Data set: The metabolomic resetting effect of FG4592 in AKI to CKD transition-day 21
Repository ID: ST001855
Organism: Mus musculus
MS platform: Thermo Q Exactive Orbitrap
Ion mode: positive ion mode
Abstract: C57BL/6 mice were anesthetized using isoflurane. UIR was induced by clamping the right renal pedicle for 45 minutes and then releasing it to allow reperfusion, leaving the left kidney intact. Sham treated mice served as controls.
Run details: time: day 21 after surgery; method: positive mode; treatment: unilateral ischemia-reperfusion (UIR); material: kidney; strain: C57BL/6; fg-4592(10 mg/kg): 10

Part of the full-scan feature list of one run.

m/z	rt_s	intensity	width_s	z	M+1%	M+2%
132.1	613	4.8e5	15	-	-	-
141.1	613	3.6e5	14	-	-	-
152.1	613	2.1e5	22	-	-	-
168.1	613	1.8e5	11	-	-	-
190.0	615	2.5e6	40	-	-	-
205.1	615	2.2e6	130	1	12	-
116.1	615	1.8e6	34	1	11	-
120.1	615	7.0e5	14	-	-	-
187.1	615	3.0e5	8	-	-	-
174.1	615	2.8e5	40	-	-	-
112.1	615	1.6e5	24	-	-	-
474.3	616	2.7e5	6	-	-	-
237.2	616	2.6e5	20	-	-	-
100.1	616	1.8e5	20	-	-	-
183.1	618	4.9e5	11	-	-	-
171.1	619	1.9e6	9	1	12	-
112.0	619	4.5e5	6	-	-	-
141.1	619	3.4e5	9	-	-	-
114.1	621	1.6e6	15	1	8	-
123.1	621	1.1e6	12	-	-	-
136.1	621	9.2e5	26	-	-	-
101.1	621	6.1e5	8	-	-	-
178.1	621	5.6e5	11	-	-	-
114.1	621	5.0e5	67	-	-	-
167.0	621	4.4e5	126	-	-	-
302.1	621	2.8e5	62	-	-	-
256.2	621	2.4e5	37	-	-	-
152.1	621	2.1e5	8	-	-	-
425.2	621	1.9e5	9	-	-	-
183.1	621	1.6e5	11	-	-	-
304.3	622	2.0e5	26	-	-	-
130.2	622	1.7e5	11	-	-	-
766.9	622	1.6e5	20	-	-	-
167.1	624	2.5e5	235	-	-	-
153.0	624	1.7e5	357	-	-	-
132.1	626	2.8e6	17	-	-	-
101.1	626	1.9e6	20	-	-	-
206.1	626	2.6e5	11	-	-	-
99.1	626	1.9e5	14	-	-	-
112.0	627	5.9e5	6	-	-	-
156.0	627	4.1e5	153	-	-	-
187.1	627	2.6e5	6	-	-	-
185.1	627	1.9e5	14	-	-	-
232.2	629	7.5e5	6	-	-	-
101.1	629	6.4e5	15	-	-	-
151.1	629	4.4e5	7	-	-	-
310.2	629	4.2e5	6	-	-	-
141.1	629	3.6e5	17	-	-	-
131.1	629	3.1e5	7	-	-	-
243.2	629	2.1e5	4	-	-	-
123.1	630	1.1e6	9	-	-	-
181.0	630	2.5e5	32	-	-	-
316.2	630	2.1e5	6	-	-	-
152.1	630	2.0e5	21	-	-	-
228.2	630	1.8e5	26	-	-	-
267.1	632	9.8e5	4	-	-	-
153.0	632	6.1e5	7	-	-	-
199.2	632	5.0e5	24	-	-	-
110.5	632	3.8e5	34	-	-	-
200.1	633	9.6e5	6	-	-	-
592.4	633	7.4e5	6	-	-	-
194.1	633	5.3e5	9	1	22	-
151.1	633	4.7e5	8	-	-	-
187.1	633	3.0e5	17	-	-	-
156.1	633	2.1e5	38	-	-	-
474.3	633	1.7e5	6	-	-	-
123.1	635	1.1e6	17	-	-	-
224.1	635	5.7e5	11	1	18	-
132.1	635	4.0e5	18	-	-	-
152.0	635	2.5e5	6	-	-	-
211.1	635	1.7e5	14	-	-	-
116.1	636	1.8e6	20	-	-	-
112.0	636	6.9e5	17	-	-	-
129.0	636	3.0e5	8	-	-	-
206.1	636	2.8e5	8	-	-	-
152.1	636	1.7e5	15	-	-	-
176.1	638	1.2e6	5	-	-	-
120.1	638	8.7e5	49	-	-	-
636.4	638	6.7e5	6	-	-	-
193.1	638	3.2e5	12	-	-	-
137.1	638	2.1e5	38	-	-	-
99.1	638	2.0e5	17	-	-	-
988.6	638	1.7e5	24	-	-	-
132.1	639	2.5e6	5	-	-	-
200.1	639	1.5e6	8	1	9	-
394.2	641	2.2e6	8	-	-	-
317.2	641	1.5e6	6	-	-	-
140.1	641	7.4e5	29	-	-	-
224.1	641	6.6e5	23	-	-	-
409.2	641	5.6e5	6	-	-	-
416.3	641	5.2e5	6	-	-	-
174.2	641	2.4e5	24	-	-	-
182.1	641	1.8e5	38	-	-	-
988.7	641	1.7e5	37	-	-	-
114.1	642	1.6e6	47	-	-	-
128.1	642	8.5e5	49	-	-	-
680.4	642	5.5e5	6	-	-	-
114.1	642	5.1e5	64	-	-	-
107.1	642	4.7e5	9	-	-	-
199.2	642	4.5e5	25	-	-	-
